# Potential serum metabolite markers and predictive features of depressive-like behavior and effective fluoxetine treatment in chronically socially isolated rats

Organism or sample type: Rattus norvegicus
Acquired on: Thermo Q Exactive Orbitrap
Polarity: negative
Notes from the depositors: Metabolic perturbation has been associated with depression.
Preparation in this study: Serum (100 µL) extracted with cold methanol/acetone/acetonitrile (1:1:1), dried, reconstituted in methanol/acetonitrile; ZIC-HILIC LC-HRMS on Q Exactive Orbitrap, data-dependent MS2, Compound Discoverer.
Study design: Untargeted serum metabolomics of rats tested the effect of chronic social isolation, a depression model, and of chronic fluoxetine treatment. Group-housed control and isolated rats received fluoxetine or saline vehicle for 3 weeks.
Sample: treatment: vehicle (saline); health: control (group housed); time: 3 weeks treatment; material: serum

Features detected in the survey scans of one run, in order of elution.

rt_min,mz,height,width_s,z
7.60,788.5448,4.9e4,20,-
7.60,481.2359,3.0e4,16,-
7.65,162.8416,5.3e5,20,-
7.65,258.9822,3.5e5,23,-
7.65,196.0291,2.7e5,13,-
7.65,252.0546,1.7e5,13,-
7.65,409.2361,1.4e5,23,1
7.65,180.8430,1.3e5,20,-
7.65,258.9916,1.3e5,10,-
7.65,201.8225,8.8e4,26,-
7.65,184.9463,8.4e4,20,-
7.65,265.8522,6.1e4,20,-
7.65,277.7577,6.1e4,16,-
7.65,345.0190,5.9e4,13,-
7.65,347.0169,5.5e4,13,-
7.65,221.9739,5.5e4,13,-
7.65,173.0100,3.7e4,23,-
7.65,462.2630,2.4e4,20,-
7.65,254.9991,2.0e4,13,-
7.65,205.9015,1.6e4,16,-
7.65,295.0128,1.3e4,23,-
7.71,220.7673,4.6e5,20,-
7.71,304.6802,4.1e5,20,-
7.71,537.1618,3.8e5,13,1
7.71,513.1616,3.8e5,13,1
7.71,124.9256,3.5e5,16,-
7.71,302.6823,2.9e5,20,-
7.71,306.6780,2.9e5,20,1
7.71,184.8236,2.7e5,13,-
7.71,226.7615,1.9e5,20,-
7.71,288.9752,1.3e5,23,-
7.71,186.9442,1.1e5,20,-
7.71,434.0451,1.1e5,13,-
7.71,303.6811,1.0e5,20,-
7.71,290.6952,9.3e4,13,-
7.71,301.6829,8.4e4,16,-
7.71,489.1623,7.7e4,13,-
7.71,354.1194,7.2e4,13,-
7.71,80.8976,7.1e4,13,-
7.71,78.9004,6.5e4,13,-
7.71,390.0226,6.3e4,16,-
7.71,129.0207,5.9e4,26,-
7.71,392.0206,5.9e4,20,-
7.71,251.0038,5.0e4,16,-
7.71,253.0018,4.9e4,16,-
7.71,161.0102,4.2e4,43,-
7.71,310.6743,3.7e4,16,-
7.71,146.9075,3.5e4,13,-
7.71,407.2203,3.2e4,16,-
7.71,203.8202,2.9e4,23,-
7.71,200.9597,2.7e4,13,-
7.71,256.9491,2.4e4,13,-
7.71,175.0733,1.9e4,53,-
7.71,121.0057,1.8e4,129,-
7.76,302.0066,6.2e5,16,1
7.76,451.0066,5.8e5,13,-
7.76,182.8256,5.2e5,16,-
7.76,371.7748,4.9e5,10,-
7.76,126.9236,4.5e5,13,-
7.76,261.0073,4.4e5,13,-
7.76,389.6687,4.2e5,10,-
7.76,391.6665,4.0e5,10,-
7.76,272.8243,3.8e5,10,-
7.76,369.0826,2.8e5,13,-
7.76,178.8450,1.6e5,20,-
7.76,286.9772,1.6e5,23,-
7.76,393.6641,1.5e5,10,-
7.76,387.6710,1.4e5,10,-
7.76,305.6793,5.9e4,20,-
7.76,89.0020,5.7e4,23,-
7.76,343.0667,4.8e4,20,-
7.76,230.9700,4.7e4,20,-
7.76,422.9934,3.8e4,13,-
7.76,204.0519,3.1e4,13,-
7.76,254.9511,2.8e4,16,-
7.76,515.1776,2.3e4,13,-
7.82,260.9802,3.8e5,23,-
7.82,492.3459,3.3e5,10,-
7.82,257.0781,1.2e5,10,-
7.82,231.0625,7.6e4,13,-
7.82,228.9720,5.5e4,20,-
7.82,89.0165,5.2e4,53,-
7.82,301.7705,2.9e4,20,-
7.82,100.0050,2.5e4,56,-
7.87,207.0515,5.3e5,43,1
7.87,170.9979,4.4e5,10,-
7.87,287.0079,2.6e5,13,-
7.87,229.1561,2.6e5,13,-
7.87,365.1353,1.9e5,10,-
7.87,341.0878,1.3e5,20,-
7.87,66.0097,1.0e5,56,-
7.87,553.1019,9.5e4,10,-
7.87,73.9707,7.1e4,176,-
7.87,434.0221,5.7e4,10,-
7.87,337.0390,4.4e4,20,-
7.87,182.0468,3.1e4,27,-
7.87,366.1225,2.6e4,20,-
7.87,194.9975,2.4e4,13,-
7.87,118.0173,1.7e4,44,-
7.93,152.0034,4.1e5,17,-
